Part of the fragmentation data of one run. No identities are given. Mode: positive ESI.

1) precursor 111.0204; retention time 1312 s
mz	Height
92.9391	4
93.0123	100
111.0219	57

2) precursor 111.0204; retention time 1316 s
mz	Height
75.0006	6
92.9503	3
92.9747	3
93.0123	100
111.0220	44

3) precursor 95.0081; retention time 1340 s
mz	Height
56.9906	57
57.0309	4
60.9866	20
62.9803	100
64.9996	35
75.0016	75
76.9958	82
84.9562	20
95.0080	17

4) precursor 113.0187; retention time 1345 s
mz	Height
57.0683	6
76.9973	9
84.9594	41
95.0076	92
113.0188	100

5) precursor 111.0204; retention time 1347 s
mz	Height
92.9463	5
93.0122	100
111.0228	68

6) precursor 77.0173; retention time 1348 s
mz	Height
50.4610	3
59.0080	16
59.0277	4
61.4987	21
62.9743	9
67.9735	77
68.2619	5
75.0021	75
77.0178	100

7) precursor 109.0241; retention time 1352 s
mz	Height
60.9869	3
76.9278	1
76.9961	6
79.0114	12
80.9903	7
84.9589	12
84.9986	1
89.9637	2
91.0370	4
107.0061	4
109.0245	100

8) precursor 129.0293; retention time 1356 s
mz	Height
56.9423	100
57.9561	8
62.9813	7
67.0177	4
68.9818	38
83.0072	3
84.9596	20
85.0240	18
92.9658	8
97.0028	91
100.9320	25
100.9561	3
109.0239	6
116.9315	5

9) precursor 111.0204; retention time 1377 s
mz	Height
87.9421	3
92.9401	6
93.0125	100
97.0109	3
111.0218	57

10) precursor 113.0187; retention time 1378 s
mz	Height
56.9404	12
60.9866	4
68.9810	14
76.9808	10
76.9948	4
84.9580	42
92.9919	5
95.0079	100
98.9721	7
113.0185	98

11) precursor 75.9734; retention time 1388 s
mz	Height
75.9445	100
75.9752	12
76.0380	35
76.0845	1
76.1210	1
76.3453	2

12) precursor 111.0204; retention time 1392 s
mz	Height
75.0013	8
92.9407	3
92.9752	4
93.0122	100
100.9430	3
111.0222	47

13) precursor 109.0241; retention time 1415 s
mz	Height
60.9851	9
62.9800	4
78.9953	6
79.0140	13
80.9422	3
80.9913	48
84.9601	4
89.0161	3
90.9022	2
90.9481	14
100.9480	7
109.0235	100

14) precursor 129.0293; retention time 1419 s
mz	Height
52.9477	7
55.9329	4
56.9421	100
56.9626	14
58.9583	5
68.9834	6
72.9376	11
76.9967	3
80.9944	3
83.9295	3
84.9593	22
92.9474	3
95.0107	3
96.9370	7
97.0048	26
98.9973	3
100.9310	25
100.9528	10
109.0248	8
118.9166	4

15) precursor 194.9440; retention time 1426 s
mz	Height
84.9591	40
106.9870	9
125.9858	17
130.9151	7
130.9635	100
131.0015	3
148.9723	8
158.9676	9
162.9504	9
164.9767	13
176.9689	100
177.0000	9

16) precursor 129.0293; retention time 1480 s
mz	Height
56.9416	100
56.9684	3
68.9818	16
72.9380	27
74.9313	14
83.0073	9
84.9585	9
85.0247	9
95.0105	5
97.0035	78
100.9322	19
100.9548	7
101.0162	5
102.9435	7
115.0138	8
127.0367	8

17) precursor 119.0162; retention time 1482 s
mz	Height
60.9847	4
62.9816	7
68.9824	7
74.9528	5
90.9886	6
100.9319	20
101.0081	100
119.0154	11

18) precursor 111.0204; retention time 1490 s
mz	Height
62.9816	6
75.0010	3
92.9475	7
92.9757	3
93.0126	100
111.0217	65

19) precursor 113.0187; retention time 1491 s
mz	Height
56.9391	4
68.9813	6
84.9604	31
95.0086	75
113.0182	100

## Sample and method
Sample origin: Mus musculus
Mass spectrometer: 6545 Q-TOF LC/MS
Study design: Bronchoalveolar lavage fluid from mice with or without induced acute respiratory distress syndrome (ARDS) was profiled by untargeted LC-MS/MS. ARDS mice received sham, LPS, or engineered extracellular vesicles (IL4 or IL10) treatments, compared with healthy controls.
Health: ARDS
Treatment: ARDS, engineered EVs (IL10)
Material: bronchoalveolar lavage fluid
Extract: chloroform-methanol-water (1:3:1)
Latitude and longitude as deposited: 40.00 N, 83.02 W
Project: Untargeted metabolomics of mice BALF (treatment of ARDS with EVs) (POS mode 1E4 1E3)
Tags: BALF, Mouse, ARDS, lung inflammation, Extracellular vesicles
